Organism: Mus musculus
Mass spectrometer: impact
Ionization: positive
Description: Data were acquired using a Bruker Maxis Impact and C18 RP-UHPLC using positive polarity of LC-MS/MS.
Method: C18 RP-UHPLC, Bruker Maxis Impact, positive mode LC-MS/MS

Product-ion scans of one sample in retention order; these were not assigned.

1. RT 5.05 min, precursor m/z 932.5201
{"MZ": [86.097, 120.080, 136.074, 169.131, 183.146, 187.142, 197.126, 211.142, 231.167, 258.106, 292.126, 310.208, 324.225, 339.200, 342.181, 367.228, 410.236, 421.166, 441.302, 470.235, 510.800, 539.289, 541.274, 557.305, 615.864, 667.838, 668.338, 670.385, 688.342, 730.945, 731.447, 783.466, 801.423, 802.429, 914.508, 915.513], "ab": [3857, 5649, 10000, 7607, 4395, 3247, 7368, 4915, 9971, 4412, 5249, 2705, 2905, 5249, 2408, 2732, 3826, 4121, 4072, 2700, 2264, 2808, 3408, 2476, 4080, 5220, 4507, 3125, 3638, 3884, 3516, 3591, 4822, 2668, 6387, 4292]}

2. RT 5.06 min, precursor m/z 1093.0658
{"MZ": [86.097, 120.080, 159.108, 169.132, 183.147, 187.106, 187.142, 197.126, 211.141, 212.137, 215.136, 226.114, 231.169, 278.145, 295.136, 295.173, 296.159, 298.175, 313.149, 323.168, 324.171, 392.189, 393.192, 395.224, 410.198, 431.211, 463.258, 491.254, 492.254, 509.262, 526.263, 640.359, 641.364, 654.375, 655.365, 673.335], "ab": [1554, 6177, 1605, 1415, 1343, 1399, 9673, 2050, 1957, 1503, 3423, 2328, 2318, 1456, 1864, 1373, 3210, 1471, 1818, 7031, 2019, 8677, 1605, 2576, 4668, 1987, 1776, 4678, 2019, 1885, 2678, 10000, 3423, 3298, 2581, 2008]}

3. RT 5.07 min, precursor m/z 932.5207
{"MZ": [70.066, 86.096, 101.070, 120.079, 136.074, 169.132, 181.097, 183.147, 187.143, 197.126, 211.141, 231.168, 258.104, 292.127, 324.224, 326.168, 339.198, 342.234, 367.231, 410.236, 421.165, 441.301, 470.238, 539.288, 541.275, 557.302, 559.321, 667.836, 670.381, 688.337, 730.943, 731.450, 783.465, 801.425, 914.511, 915.505], "ab": [2666, 4868, 3052, 7168, 10000, 8462, 2629, 7236, 6323, 7310, 6631, 7959, 5132, 5903, 2900, 3044, 6035, 2622, 3298, 3694, 3462, 3455, 3184, 2817, 3354, 3315, 2781, 3044, 3726, 3467, 3335, 2861, 3633, 3840, 5830, 3784]}

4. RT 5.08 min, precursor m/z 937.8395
{"MZ": [70.066, 86.095, 101.070, 104.050, 120.079, 129.099, 136.073, 169.131, 181.094, 183.147, 187.142, 197.126, 211.142, 215.138, 216.135, 219.078, 226.116, 247.071, 258.107, 278.149, 292.126, 310.208, 339.199, 342.234, 344.123, 410.239, 421.163, 461.261, 557.303, 559.321, 656.299, 670.383, 681.411, 681.913, 783.464, 803.367], "ab": [1898, 2515, 2433, 2389, 8267, 1866, 7197, 6309, 2445, 5337, 10000, 4695, 3896, 2947, 1754, 2886, 1816, 1665, 2294, 1597, 4922, 2219, 6387, 3589, 1766, 1842, 2006, 1577, 2313, 1571, 2495, 2520, 3601, 3186, 2200, 1910]}

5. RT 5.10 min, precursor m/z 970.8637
{"MZ": [86.096, 136.074, 169.131, 171.074, 183.147, 197.126, 211.142, 219.077, 231.167, 247.072, 258.105, 292.127, 310.209, 324.225, 339.199, 344.124, 410.235, 421.168, 441.302, 457.206, 461.263, 557.303, 585.264, 602.316, 615.865, 616.365, 656.299, 657.305, 670.385, 730.943, 731.447, 783.466, 803.368, 916.450, 917.455, 921.523], "ab": [3330, 5142, 4165, 1821, 5205, 4331, 5278, 4531, 10000, 2788, 2871, 3435, 2061, 1879, 8188, 4458, 4326, 2954, 4695, 2106, 1862, 3801, 2625, 1937, 2559, 1892, 5264, 1760, 3921, 4170, 2837, 3281, 3069, 4014, 1924, 1891]}

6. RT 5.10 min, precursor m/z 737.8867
{"MZ": [70.066, 86.096, 104.053, 120.079, 136.074, 169.132, 171.074, 183.147, 211.141, 219.077, 220.080, 231.167, 247.071, 292.125, 339.198, 347.165, 407.233, 410.239, 557.298, 558.302, 607.295, 607.797, 621.291, 669.822, 670.385], "ab": [1483, 4924, 924, 1951, 3860, 1418, 8223, 5684, 2445, 10000, 1348, 3235, 1549, 1054, 4739, 1299, 1212, 3489, 2201, 945, 1691, 913, 1141, 984, 1407]}

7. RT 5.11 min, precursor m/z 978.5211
{"MZ": [86.096, 101.070, 120.079, 136.072, 169.132, 171.073, 183.147, 187.144, 197.125, 211.141, 219.077, 231.168, 247.071, 258.104, 339.199, 344.125, 410.237, 429.211, 441.304, 457.206, 557.299, 613.310, 615.859, 656.299, 670.385, 672.412, 730.943, 731.447, 803.370, 895.827, 896.170, 896.504, 896.834, 901.150, 901.824, 952.513], "ab": [3640, 2122, 3298, 3223, 4526, 4978, 9619, 5156, 2971, 5625, 9014, 10000, 4829, 2225, 8745, 5942, 3267, 1820, 6133, 2830, 2681, 2489, 2444, 4167, 2039, 1743, 3337, 3345, 1743, 3093, 4392, 3684, 3723, 2837, 2039, 2786]}

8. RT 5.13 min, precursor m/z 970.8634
{"MZ": [86.096, 120.079, 136.074, 169.132, 171.074, 183.147, 197.126, 211.142, 219.077, 231.168, 247.072, 258.105, 292.126, 310.209, 324.224, 339.199, 344.124, 410.235, 421.167, 441.301, 457.207, 461.264, 557.300, 585.266, 615.866, 616.367, 656.301, 670.385, 672.407, 730.943, 731.445, 783.467, 803.365, 916.448, 917.453, 921.523], "ab": [4741, 1926, 6123, 6079, 2273, 6367, 4333, 6240, 5684, 9932, 3684, 3396, 4438, 1929, 2386, 10000, 4639, 5781, 3606, 5107, 2312, 2031, 3474, 2230, 3342, 2472, 6338, 4375, 2081, 3789, 2778, 3372, 3789, 4243, 2246, 1956]}

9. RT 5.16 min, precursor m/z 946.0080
{"MZ": [70.066, 86.096, 101.070, 104.053, 120.079, 129.101, 136.074, 169.131, 181.095, 183.147, 187.142, 188.145, 197.125, 211.142, 215.136, 216.134, 226.115, 231.169, 258.105, 278.147, 292.124, 296.156, 354.210, 367.231, 377.215, 395.224, 421.166, 441.304, 510.796, 526.265, 676.377, 676.876, 729.089, 730.947, 732.917, 733.418], "ab": [723, 1447, 1208, 764, 5483, 731, 2261, 1556, 688, 1332, 10000, 1137, 1152, 1393, 3208, 610, 1246, 1678, 911, 1997, 1003, 1487, 808, 935, 1086, 1875, 751, 928, 605, 935, 829, 684, 658, 660, 864, 608]}

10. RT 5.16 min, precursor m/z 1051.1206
{"MZ": [70.065, 86.096, 104.052, 120.080, 129.101, 136.074, 169.132, 183.146, 187.142, 188.144, 197.125, 211.143, 215.136, 216.135, 226.116, 231.168, 278.147, 292.126, 296.156, 323.169, 354.209, 367.231, 395.224, 421.165, 441.301, 526.266, 615.865, 616.369, 676.374, 730.945, 731.446, 732.917, 942.818, 1013.858, 1014.191, 1014.528], "ab": [872, 1462, 898, 4546, 887, 2061, 1880, 1393, 10000, 945, 1405, 1231, 3865, 798, 1147, 1768, 1462, 1295, 1282, 791, 810, 1277, 1666, 1147, 1141, 1410, 1023, 828, 958, 1274, 1212, 878, 906, 779, 1227, 1013]}

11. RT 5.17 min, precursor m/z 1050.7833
{"MZ": [86.096, 101.070, 120.079, 136.074, 169.131, 181.096, 183.147, 187.142, 188.146, 197.126, 211.141, 215.136, 226.116, 231.168, 258.106, 278.146, 292.124, 296.156, 310.210, 323.169, 354.211, 367.229, 395.225, 421.167, 431.211, 441.303, 526.265, 615.867, 676.376, 730.948, 731.446, 732.914, 830.976, 943.145, 1014.190, 1014.521], "ab": [1356, 1021, 4448, 2593, 1582, 744, 1486, 10000, 1241, 1198, 1495, 3508, 1316, 1989, 1011, 1344, 1409, 1125, 778, 798, 1075, 1135, 1729, 1118, 773, 1241, 1385, 920, 834, 1184, 1451, 867, 747, 788, 993, 1158]}

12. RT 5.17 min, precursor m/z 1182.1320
{"MZ": [86.096, 120.080, 136.074, 169.132, 183.147, 187.142, 197.127, 211.142, 215.137, 226.116, 231.167, 258.106, 292.126, 296.157, 354.209, 367.231, 395.226, 421.167, 441.303, 526.264, 615.866, 673.328, 730.948, 731.447, 943.814, 944.146, 1013.859, 1014.190, 1014.527, 1014.861, 1094.662, 1095.664, 1145.597, 1145.933, 1151.682, 1152.681], "ab": [2030, 4509, 3169, 2428, 1578, 10000, 2321, 1664, 2786, 1663, 2908, 1401, 1809, 1705, 1490, 1648, 2450, 1998, 2644, 1742, 2073, 2234, 3484, 3076, 1423, 1541, 2162, 3452, 2942, 2078, 2493, 1577, 2281, 2057, 3828, 2637]}

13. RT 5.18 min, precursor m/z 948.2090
{"MZ": [70.065, 86.096, 101.070, 104.052, 120.079, 129.101, 136.074, 169.132, 181.096, 183.147, 187.142, 188.143, 197.126, 211.142, 215.137, 216.136, 226.116, 231.167, 258.106, 278.147, 292.125, 296.158, 323.166, 354.209, 367.230, 377.213, 395.224, 421.167, 441.304, 524.312, 526.264, 676.373, 732.917, 871.468, 922.454, 942.814], "ab": [575, 1541, 706, 804, 4836, 771, 1820, 1432, 571, 1173, 10000, 847, 1018, 1292, 2935, 612, 1249, 1304, 674, 1726, 842, 1256, 602, 927, 873, 706, 1342, 629, 684, 704, 903, 726, 609, 593, 632, 617]}

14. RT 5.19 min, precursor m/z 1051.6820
{"MZ": [86.096, 101.070, 104.052, 120.079, 136.074, 169.131, 181.094, 183.147, 187.142, 188.145, 197.127, 211.142, 215.136, 226.115, 231.167, 258.107, 278.146, 292.126, 296.157, 323.169, 354.209, 367.230, 377.214, 395.225, 421.168, 441.303, 524.314, 526.264, 615.866, 673.329, 730.948, 731.448, 921.520, 942.816, 1014.190, 1014.524], "ab": [1270, 814, 977, 4888, 2179, 1660, 754, 1327, 10000, 1193, 1327, 1377, 3105, 952, 1588, 854, 1178, 1156, 1227, 766, 817, 1214, 927, 1780, 842, 1451, 914, 1337, 964, 746, 1265, 855, 768, 782, 1085, 845]}

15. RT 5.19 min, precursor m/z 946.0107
{"MZ": [70.065, 86.096, 101.070, 104.052, 110.070, 120.079, 129.100, 136.075, 169.132, 181.095, 183.147, 187.142, 188.145, 197.127, 211.143, 215.136, 226.116, 231.168, 258.106, 278.147, 292.126, 296.157, 323.168, 354.210, 367.230, 377.217, 395.226, 421.167, 425.247, 441.305, 524.314, 526.264, 615.866, 673.327, 830.973, 831.482], "ab": [986, 1153, 947, 853, 756, 5796, 753, 2435, 1522, 656, 1124, 10000, 1270, 1332, 1255, 3125, 1570, 1652, 828, 1689, 1033, 1478, 593, 914, 1082, 802, 1456, 661, 600, 666, 584, 1005, 652, 628, 704, 601]}

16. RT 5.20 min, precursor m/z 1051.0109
{"MZ": [70.066, 86.096, 101.070, 120.080, 136.073, 169.132, 183.147, 187.142, 188.145, 197.126, 211.142, 215.137, 226.117, 231.169, 258.106, 278.147, 292.126, 296.160, 323.167, 367.230, 377.214, 395.223, 421.166, 431.211, 441.302, 526.265, 615.864, 673.332, 676.375, 730.945, 731.448, 921.518, 942.815, 943.146, 1014.190, 1014.526], "ab": [682, 1180, 967, 4368, 2341, 1252, 1188, 10000, 1110, 1354, 1295, 2656, 1400, 1637, 969, 1373, 1158, 1192, 778, 992, 694, 1553, 917, 770, 1365, 1187, 900, 878, 822, 1373, 1193, 773, 745, 673, 716, 935]}

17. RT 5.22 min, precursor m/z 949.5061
{"MZ": [70.065, 86.096, 101.070, 104.052, 120.079, 129.100, 136.073, 169.131, 181.095, 183.147, 187.142, 188.144, 197.126, 211.142, 215.137, 216.135, 226.116, 231.168, 258.105, 278.147, 292.124, 296.157, 310.210, 323.168, 324.223, 354.212, 367.230, 377.216, 395.225, 421.170, 441.302, 524.314, 526.270, 559.326, 730.944, 922.451], "ab": [677, 1306, 936, 623, 5308, 883, 1780, 1488, 662, 1111, 10000, 997, 1126, 1141, 2625, 629, 1094, 1486, 627, 1597, 969, 1427, 586, 618, 714, 851, 1123, 643, 1381, 768, 596, 648, 802, 615, 621, 670]}

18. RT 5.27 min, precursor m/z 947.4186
{"MZ": [70.066, 86.096, 101.069, 104.051, 110.070, 120.079, 129.102, 136.074, 169.131, 181.095, 183.147, 187.142, 188.146, 197.127, 211.142, 215.137, 216.134, 226.116, 231.168, 258.105, 278.146, 292.126, 296.158, 323.168, 354.210, 367.232, 395.226, 431.207, 441.305, 524.317, 526.267, 730.947, 732.914, 830.974, 921.517, 942.812], "ab": [922, 1672, 852, 878, 671, 6099, 776, 2312, 1602, 740, 1287, 10000, 1160, 1176, 1102, 3379, 664, 1990, 1614, 944, 1175, 1053, 1621, 900, 921, 1163, 1434, 663, 864, 713, 1176, 675, 759, 663, 694, 684]}

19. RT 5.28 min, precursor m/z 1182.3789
{"MZ": [86.097, 120.079, 136.074, 169.131, 187.142, 197.127, 211.142, 215.136, 226.116, 231.166, 258.105, 292.126, 296.157, 310.207, 354.209, 367.231, 395.224, 421.169, 441.303, 526.264, 615.862, 616.367, 673.330, 730.946, 731.447, 731.947, 921.520, 943.813, 1013.853, 1014.190, 1014.526, 1014.860, 1094.661, 1145.929, 1151.682, 1152.686], "ab": [1531, 4727, 2620, 2244, 10000, 1981, 2114, 4570, 1503, 3550, 1783, 1609, 2148, 1589, 1481, 2094, 2903, 1884, 2783, 2367, 1757, 1589, 2391, 3779, 3794, 1479, 1484, 1569, 2485, 3743, 3682, 1923, 2396, 2234, 4033, 2484]}

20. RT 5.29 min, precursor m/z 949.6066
{"MZ": [70.066, 86.096, 101.071, 104.052, 120.079, 121.083, 129.101, 136.074, 169.132, 181.094, 183.148, 187.142, 188.145, 197.126, 198.122, 211.143, 215.136, 216.137, 226.115, 231.167, 258.107, 278.147, 292.125, 296.158, 313.148, 323.169, 354.208, 367.230, 377.215, 395.226, 421.167, 431.210, 441.301, 526.264, 830.979, 943.152], "ab": [749, 1993, 714, 726, 5322, 800, 955, 2798, 2015, 897, 1415, 10000, 1494, 1337, 821, 1536, 3293, 865, 1965, 1833, 768, 1700, 992, 1871, 714, 747, 1147, 1155, 714, 1613, 706, 831, 767, 1047, 741, 729]}

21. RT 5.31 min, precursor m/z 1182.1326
{"MZ": [86.097, 120.079, 136.074, 169.131, 183.147, 187.142, 197.127, 211.143, 215.136, 231.168, 258.106, 292.126, 296.156, 354.208, 367.229, 395.224, 421.166, 441.303, 526.261, 615.865, 616.368, 673.328, 730.944, 731.444, 731.947, 944.150, 1013.852, 1014.187, 1014.524, 1014.854, 1094.659, 1145.592, 1145.931, 1151.684, 1152.689, 1153.692], "ab": [1421, 3926, 2979, 2458, 1371, 10000, 1555, 2170, 3359, 2522, 1833, 1501, 1741, 1477, 1738, 2113, 1703, 2532, 2158, 2039, 1498, 1532, 2996, 3350, 1432, 1664, 2177, 3638, 2986, 2024, 2028, 1588, 1644, 3518, 3022, 1323]}

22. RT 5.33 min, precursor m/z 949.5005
{"MZ": [70.065, 86.097, 101.070, 104.052, 120.079, 129.100, 136.074, 169.132, 181.094, 183.147, 187.142, 188.144, 197.126, 211.141, 215.137, 216.136, 226.116, 231.168, 258.106, 278.147, 292.125, 296.158, 313.149, 323.166, 324.226, 354.210, 367.229, 377.213, 395.225, 421.171, 425.246, 441.304, 526.264, 673.332, 732.922, 830.971], "ab": [948, 1636, 1005, 857, 5601, 961, 2183, 1272, 683, 891, 10000, 1144, 1115, 1506, 2927, 803, 1460, 1571, 840, 1849, 984, 1755, 638, 722, 593, 881, 1075, 622, 1677, 787, 591, 866, 935, 591, 761, 596]}

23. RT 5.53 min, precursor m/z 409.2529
{"MZ": [109.101, 247.120, 265.129, 351.186, 407.228, 409.252], "ab": [488, 1148, 619, 458, 595, 10000]}

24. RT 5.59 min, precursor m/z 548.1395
{"MZ": [105.033, 106.036, 107.048, 127.037, 152.983, 170.996, 179.000, 197.009, 201.003, 215.021, 249.075, 263.021, 265.035, 267.085, 281.029, 285.042, 289.035, 293.030, 293.067, 303.018, 303.053, 304.020, 305.030, 321.025, 322.027, 323.041, 324.044, 339.033, 341.049, 342.057, 411.071, 429.080, 430.083, 447.091, 448.095, 539.120], "ab": [10000, 911, 2146, 2164, 596, 781, 957, 1389, 704, 1575, 837, 1061, 1014, 1931, 1464, 813, 533, 764, 645, 1624, 1577, 555, 2266, 5576, 966, 5708, 569, 1602, 3044, 677, 1322, 5508, 1417, 2546, 519, 982]}

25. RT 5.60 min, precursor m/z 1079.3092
{"MZ": [105.033, 107.050, 120.081, 127.039, 179.028, 187.141, 213.088, 249.077, 250.077, 258.105, 267.083, 268.086, 273.072, 289.064, 335.067, 336.075, 413.120, 429.078, 447.096, 507.156, 534.143, 535.146, 539.126, 551.147, 552.153, 553.153, 645.187, 646.188, 647.194, 663.200, 689.177, 707.187, 708.193, 709.194, 973.262, 1079.306], "ab": [320, 104, 110, 83, 99, 168, 116, 79, 62, 69, 447, 218, 80, 175, 100, 62, 74, 125, 103, 100, 285, 112, 103, 1605, 537, 84, 1504, 474, 138, 65, 161, 1445, 395, 126, 87, 10000]}

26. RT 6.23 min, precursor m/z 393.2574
{"MZ": [333.175, 355.218, 373.225, 391.242, 393.256], "ab": [548, 628, 816, 10000, 2603]}

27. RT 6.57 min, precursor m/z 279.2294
{"MZ": [67.055, 79.054, 81.070, 91.054, 93.069, 95.085, 96.088, 105.070, 107.084, 109.101, 117.068, 119.084, 121.097, 123.113, 131.085, 135.074, 135.114, 145.104, 149.131, 159.117, 163.148, 173.129, 177.126, 187.146, 201.042, 219.051], "ab": [2668, 1630, 7236, 721, 1355, 10000, 743, 562, 2350, 3245, 815, 793, 2012, 938, 1442, 555, 1421, 1082, 1168, 757, 663, 757, 872, 613, 858, 714]}

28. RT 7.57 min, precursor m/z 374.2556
{"MZ": [67.055, 81.071, 93.070, 95.085, 99.019, 107.086, 109.100, 112.028, 119.084, 121.034, 121.099, 123.115, 131.000, 133.100, 135.115, 137.130, 147.115, 149.011, 149.129, 161.132, 167.021, 175.148, 197.118, 206.123, 223.049, 243.140, 245.226, 263.235, 319.192, 320.197, 337.203, 337.271, 338.206, 339.207, 341.194, 355.213], "ab": [308, 856, 454, 1143, 280, 278, 573, 1554, 395, 513, 517, 476, 3428, 403, 320, 419, 524, 4858, 417, 412, 2102, 344, 939, 552, 896, 305, 562, 1163, 2004, 494, 10000, 298, 2023, 362, 297, 1743]}

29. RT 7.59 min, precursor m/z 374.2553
{"MZ": [67.058, 69.070, 81.070, 93.068, 95.087, 99.020, 100.991, 105.070, 109.102, 112.028, 131.000, 133.099, 149.011, 167.021, 197.118, 206.123, 223.048, 245.221, 263.236, 283.258, 319.195, 320.200, 337.203, 338.207, 355.215], "ab": [333, 329, 825, 314, 306, 569, 376, 356, 430, 1964, 2668, 422, 4512, 3142, 480, 775, 782, 329, 430, 314, 2153, 689, 10000, 2048, 1711]}

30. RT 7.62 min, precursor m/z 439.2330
{"MZ": [319.191, 320.197, 337.204, 338.205, 341.204, 355.211, 356.215], "ab": [2367, 308, 10000, 2422, 312, 1118, 391]}

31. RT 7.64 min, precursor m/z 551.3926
{"MZ": [95.086, 109.098, 112.029, 123.114, 131.001, 137.131, 149.011, 167.021, 197.119, 206.123, 207.125, 223.049, 243.142, 263.235, 264.236, 319.192, 320.197, 337.203, 337.272, 338.206, 355.212, 374.256, 374.758, 375.259, 375.757, 393.230], "ab": [315, 211, 226, 265, 1187, 254, 1653, 1110, 2676, 2871, 217, 207, 1198, 891, 201, 1261, 304, 6714, 506, 1245, 1049, 10000, 4768, 1226, 235, 754]}

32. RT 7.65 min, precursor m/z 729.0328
{"MZ": [197.118, 206.123, 243.141, 337.203, 374.256, 374.757, 375.259, 375.759, 377.264, 378.267, 393.228], "ab": [502, 525, 471, 672, 6655, 3242, 1006, 220, 10000, 1636, 202]}

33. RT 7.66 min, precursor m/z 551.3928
{"MZ": [81.070, 95.086, 109.100, 112.028, 121.100, 123.118, 131.001, 133.100, 135.115, 147.116, 149.011, 161.133, 167.021, 175.149, 197.118, 206.123, 208.120, 243.142, 245.225, 263.234, 264.238, 319.194, 320.198, 337.203, 337.271, 338.206, 338.277, 339.207, 355.211, 356.217, 374.256, 374.758, 375.258, 376.258, 393.229, 394.231], "ab": [283, 548, 343, 425, 222, 352, 1583, 224, 213, 316, 2705, 234, 1465, 299, 3389, 3979, 222, 1815, 249, 1782, 312, 1547, 468, 8691, 787, 1818, 309, 315, 1456, 232, 10000, 5571, 1274, 326, 808, 219]}

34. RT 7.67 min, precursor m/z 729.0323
{"MZ": [197.118, 206.123, 243.141, 337.205, 374.256, 374.758, 375.258, 377.264, 378.267, 393.229], "ab": [504, 597, 492, 615, 4426, 1875, 643, 10000, 1610, 201]}

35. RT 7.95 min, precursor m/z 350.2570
{"MZ": [121.031, 131.000, 149.011, 167.022, 223.048, 295.190, 313.203, 331.214, 332.223], "ab": [540, 2515, 4163, 1884, 2334, 1378, 3594, 10000, 1814]}

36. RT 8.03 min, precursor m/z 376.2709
{"MZ": [83.085, 84.012, 93.020, 95.085, 98.977, 99.021, 112.028, 121.034, 121.099, 131.001, 135.114, 149.012, 149.130, 167.022, 223.049, 244.152, 247.244, 321.212, 339.218, 340.225, 357.229, 358.231], "ab": [381, 407, 460, 368, 355, 530, 4167, 1499, 486, 2888, 368, 3533, 526, 2012, 3440, 959, 438, 1130, 10000, 2012, 4155, 1021]}

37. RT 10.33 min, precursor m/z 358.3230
{"MZ": [135.116, 203.145, 205.157, 219.174, 220.180, 273.223, 343.295, 344.303], "ab": [541, 1422, 864, 10000, 1346, 1305, 1334, 647]}

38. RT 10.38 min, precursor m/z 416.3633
{"MZ": [123.081, 150.068, 151.075, 152.080, 177.092, 191.107, 192.111, 416.365], "ab": [520, 2222, 10000, 1411, 1021, 2212, 608, 2195]}

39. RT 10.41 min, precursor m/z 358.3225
{"MZ": [161.097, 163.112, 189.128, 203.142, 204.145, 205.158, 217.159, 219.174, 220.177, 273.221, 274.225, 301.253, 343.297, 344.306], "ab": [703, 497, 218, 1486, 350, 461, 380, 10000, 1290, 1382, 299, 200, 1483, 609]}

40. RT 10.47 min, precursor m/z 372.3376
{"MZ": [217.159, 218.156, 233.190, 234.192], "ab": [2476, 469, 10000, 1707]}

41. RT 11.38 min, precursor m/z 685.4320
{"MZ": [682.195, 685.434], "ab": [178, 10000]}

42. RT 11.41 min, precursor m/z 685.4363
{"MZ": [190.902, 685.435], "ab": [278, 10000]}
